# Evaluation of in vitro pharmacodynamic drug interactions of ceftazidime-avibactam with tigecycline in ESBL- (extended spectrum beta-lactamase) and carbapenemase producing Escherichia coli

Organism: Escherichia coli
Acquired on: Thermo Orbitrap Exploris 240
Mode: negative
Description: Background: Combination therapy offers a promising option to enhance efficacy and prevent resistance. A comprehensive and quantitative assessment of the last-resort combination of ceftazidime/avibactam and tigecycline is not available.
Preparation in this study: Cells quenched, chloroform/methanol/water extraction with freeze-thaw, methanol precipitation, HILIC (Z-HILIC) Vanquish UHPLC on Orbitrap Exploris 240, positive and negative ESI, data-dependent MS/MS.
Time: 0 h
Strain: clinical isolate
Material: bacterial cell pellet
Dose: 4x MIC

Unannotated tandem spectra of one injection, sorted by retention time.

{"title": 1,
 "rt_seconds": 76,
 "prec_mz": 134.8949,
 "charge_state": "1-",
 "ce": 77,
 "masses": [41.014, 65.015, 82.041, 99.926, 105.875, 134.895],
 "heights": [4, 3, 3, 13, 3, 100]}

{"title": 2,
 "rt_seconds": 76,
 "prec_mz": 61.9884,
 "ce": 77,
 "masses": [45.994, 61.988],
 "heights": [7, 100]}

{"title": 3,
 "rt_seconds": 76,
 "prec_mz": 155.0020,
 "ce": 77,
 "masses": [76.970],
 "heights": [100]}

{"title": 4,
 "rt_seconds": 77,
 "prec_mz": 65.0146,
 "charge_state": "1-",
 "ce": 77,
 "masses": [64.007, 65.015],
 "heights": [2, 100]}

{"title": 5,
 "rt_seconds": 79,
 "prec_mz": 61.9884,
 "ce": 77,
 "masses": [45.994, 61.989],
 "heights": [7, 100]}

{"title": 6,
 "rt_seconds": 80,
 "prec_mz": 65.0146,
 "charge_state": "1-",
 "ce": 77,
 "masses": [64.007, 65.015],
 "heights": [4, 100]}

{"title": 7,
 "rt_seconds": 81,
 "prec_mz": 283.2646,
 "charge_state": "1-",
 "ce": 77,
 "masses": [283.265, 283.305],
 "heights": [100, 3]}

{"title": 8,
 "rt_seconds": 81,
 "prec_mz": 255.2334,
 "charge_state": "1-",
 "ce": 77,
 "masses": [255.233],
 "heights": [100]}

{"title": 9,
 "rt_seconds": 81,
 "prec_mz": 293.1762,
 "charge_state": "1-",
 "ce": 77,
 "masses": [71.014, 79.957, 96.960, 136.090, 192.116, 193.160, 220.147, 221.155, 236.106, 249.186, 274.882, 293.179],
 "heights": [5, 4, 13, 7, 11, 17, 51, 100, 53, 5, 4, 11]}

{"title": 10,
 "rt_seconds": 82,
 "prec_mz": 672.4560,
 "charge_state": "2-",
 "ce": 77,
 "masses": [152.996, 164.260, 175.702, 183.594, 214.428, 227.202, 253.217, 254.222, 255.233, 281.249, 363.862, 389.214, 777.198, 1071.920, 1079.241],
 "heights": [14, 3, 3, 3, 3, 11, 100, 15, 21, 14, 3, 5, 3, 3, 3]}

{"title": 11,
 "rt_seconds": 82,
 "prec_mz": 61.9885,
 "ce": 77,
 "masses": [45.994, 61.989],
 "heights": [8, 100]}

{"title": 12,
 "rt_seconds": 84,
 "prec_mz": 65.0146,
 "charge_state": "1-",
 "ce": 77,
 "masses": [64.007, 65.015],
 "heights": [4, 100]}

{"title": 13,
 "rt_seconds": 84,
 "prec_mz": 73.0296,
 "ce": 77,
 "masses": [47.747, 73.030],
 "heights": [1, 100]}

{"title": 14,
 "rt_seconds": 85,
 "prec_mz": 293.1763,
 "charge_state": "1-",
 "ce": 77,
 "masses": [71.014, 96.960, 136.089, 148.054, 192.116, 193.160, 218.095, 220.147, 221.155, 236.106, 249.186, 293.178],
 "heights": [6, 3, 2, 2, 8, 7, 2, 48, 100, 62, 2, 5]}

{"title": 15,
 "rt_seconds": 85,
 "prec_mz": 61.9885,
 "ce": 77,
 "masses": [45.994, 61.988],
 "heights": [6, 100]}

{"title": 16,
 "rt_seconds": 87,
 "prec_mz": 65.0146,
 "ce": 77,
 "masses": [64.007, 65.015],
 "heights": [3, 100]}

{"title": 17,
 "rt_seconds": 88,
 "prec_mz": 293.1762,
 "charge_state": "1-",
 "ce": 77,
 "masses": [71.014, 192.116, 220.147, 221.155, 236.106, 293.179],
 "heights": [7, 6, 47, 100, 71, 3]}

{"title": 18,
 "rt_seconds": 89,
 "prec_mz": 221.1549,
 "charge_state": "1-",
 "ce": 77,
 "masses": [164.084, 221.155],
 "heights": [1, 100]}

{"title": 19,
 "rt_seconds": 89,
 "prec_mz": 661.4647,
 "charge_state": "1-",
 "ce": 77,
 "masses": [78.959, 140.012, 196.038, 199.170, 200.173, 225.187, 226.189, 227.202, 227.230, 228.205, 253.183, 253.218, 254.221, 255.232, 256.237, 281.250, 282.252],
 "heights": [37, 10, 5, 4, 3, 15, 10, 58, 3, 32, 3, 100, 81, 11, 6, 4, 3]}

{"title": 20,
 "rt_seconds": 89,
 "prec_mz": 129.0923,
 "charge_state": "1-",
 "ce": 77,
 "masses": [108.105, 129.092],
 "heights": [1, 100]}

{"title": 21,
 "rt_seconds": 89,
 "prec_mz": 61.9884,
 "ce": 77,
 "masses": [45.994, 61.988],
 "heights": [8, 100]}

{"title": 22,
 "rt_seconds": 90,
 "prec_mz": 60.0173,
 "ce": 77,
 "masses": [59.985, 60.017],
 "heights": [2, 100]}

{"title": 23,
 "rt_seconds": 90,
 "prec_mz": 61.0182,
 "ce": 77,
 "masses": [60.989, 60.993, 61.018],
 "heights": [1, 1, 100]}

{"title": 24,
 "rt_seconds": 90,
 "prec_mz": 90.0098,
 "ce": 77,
 "masses": [78.667, 90.010],
 "heights": [1, 100]}

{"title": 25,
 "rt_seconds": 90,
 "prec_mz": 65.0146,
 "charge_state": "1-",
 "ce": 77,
 "masses": [42.067, 44.436],
 "heights": [100, 88]}

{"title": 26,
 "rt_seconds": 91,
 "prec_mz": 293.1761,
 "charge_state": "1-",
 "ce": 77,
 "masses": [71.014, 96.960, 192.116, 193.160, 220.147, 221.155, 236.106, 293.179],
 "heights": [6, 3, 5, 2, 49, 100, 68, 5]}

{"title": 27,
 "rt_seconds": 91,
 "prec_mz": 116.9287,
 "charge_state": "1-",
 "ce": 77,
 "masses": [90.010, 99.926, 116.929],
 "heights": [7, 35, 100]}

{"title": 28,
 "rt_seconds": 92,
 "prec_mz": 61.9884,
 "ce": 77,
 "masses": [45.994, 61.988],
 "heights": [7, 100]}

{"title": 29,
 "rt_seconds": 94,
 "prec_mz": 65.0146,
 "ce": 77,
 "masses": [64.007, 65.015],
 "heights": [3, 100]}

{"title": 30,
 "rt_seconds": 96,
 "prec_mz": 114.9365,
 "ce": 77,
 "masses": [73.041, 100.106, 114.937],
 "heights": [5, 2, 100]}

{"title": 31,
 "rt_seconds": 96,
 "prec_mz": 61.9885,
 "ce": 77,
 "masses": [45.994, 61.988],
 "heights": [9, 100]}

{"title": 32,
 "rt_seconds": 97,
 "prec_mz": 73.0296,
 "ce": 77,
 "masses": [60.924, 73.030],
 "heights": [1, 100]}

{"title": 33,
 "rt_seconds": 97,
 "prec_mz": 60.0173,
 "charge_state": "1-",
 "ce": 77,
 "masses": [59.985, 60.017],
 "heights": [2, 100]}

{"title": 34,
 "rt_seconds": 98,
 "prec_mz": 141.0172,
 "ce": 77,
 "masses": [48.801, 59.014, 61.118, 74.805, 103.446],
 "heights": [2, 100, 2, 2, 2]}

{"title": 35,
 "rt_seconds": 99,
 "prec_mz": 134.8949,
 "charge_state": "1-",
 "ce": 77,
 "masses": [45.051, 99.926, 102.959, 134.895],
 "heights": [2, 16, 2, 100]}

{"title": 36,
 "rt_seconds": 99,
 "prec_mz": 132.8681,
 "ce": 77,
 "masses": [65.015, 106.041, 132.868],
 "heights": [11, 6, 100]}

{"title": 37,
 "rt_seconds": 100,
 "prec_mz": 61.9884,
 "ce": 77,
 "masses": [45.994, 61.989],
 "heights": [7, 100]}

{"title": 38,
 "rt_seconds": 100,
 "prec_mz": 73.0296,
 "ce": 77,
 "masses": [73.030],
 "heights": [100]}

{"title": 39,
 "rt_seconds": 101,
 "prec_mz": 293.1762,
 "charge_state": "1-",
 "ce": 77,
 "masses": [71.014, 96.961, 148.053, 192.116, 193.160, 220.147, 221.155, 236.106, 293.178],
 "heights": [6, 3, 2, 7, 2, 54, 100, 56, 2]}

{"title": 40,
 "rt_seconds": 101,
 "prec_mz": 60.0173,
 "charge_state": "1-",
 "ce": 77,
 "masses": [59.985, 60.017],
 "heights": [2, 100]}

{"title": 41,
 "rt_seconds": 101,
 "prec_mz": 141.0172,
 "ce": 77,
 "masses": [42.168, 49.347, 59.014, 129.746],
 "heights": [2, 2, 100, 2]}

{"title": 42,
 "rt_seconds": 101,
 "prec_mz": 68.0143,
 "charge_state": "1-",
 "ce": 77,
 "masses": [50.004, 68.014],
 "heights": [67, 100]}

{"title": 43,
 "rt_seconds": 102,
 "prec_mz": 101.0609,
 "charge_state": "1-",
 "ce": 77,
 "masses": [73.030, 101.061],
 "heights": [19, 100]}

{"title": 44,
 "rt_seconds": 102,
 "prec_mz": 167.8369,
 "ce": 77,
 "masses": [131.882, 132.868, 148.174, 167.837],
 "heights": [11, 100, 11, 15]}

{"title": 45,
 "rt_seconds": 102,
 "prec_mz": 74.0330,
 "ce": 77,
 "masses": [55.433, 65.568, 74.033],
 "heights": [9, 8, 100]}

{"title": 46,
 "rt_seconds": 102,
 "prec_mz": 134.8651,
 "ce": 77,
 "masses": [99.926, 134.866],
 "heights": [22, 100]}

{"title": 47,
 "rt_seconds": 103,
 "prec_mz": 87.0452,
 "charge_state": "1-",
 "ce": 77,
 "masses": [87.009, 87.045],
 "heights": [15, 100]}

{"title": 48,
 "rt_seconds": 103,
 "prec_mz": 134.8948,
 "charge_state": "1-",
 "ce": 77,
 "masses": [99.926, 134.895],
 "heights": [12, 100]}

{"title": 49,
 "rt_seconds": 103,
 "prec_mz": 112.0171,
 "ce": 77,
 "masses": [41.999, 42.996, 43.002],
 "heights": [100, 11, 31]}

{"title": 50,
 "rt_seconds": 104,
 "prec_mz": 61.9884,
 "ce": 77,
 "masses": [45.994, 61.988],
 "heights": [7, 100]}

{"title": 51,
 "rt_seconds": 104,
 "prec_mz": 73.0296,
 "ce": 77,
 "masses": [73.030],
 "heights": [100]}
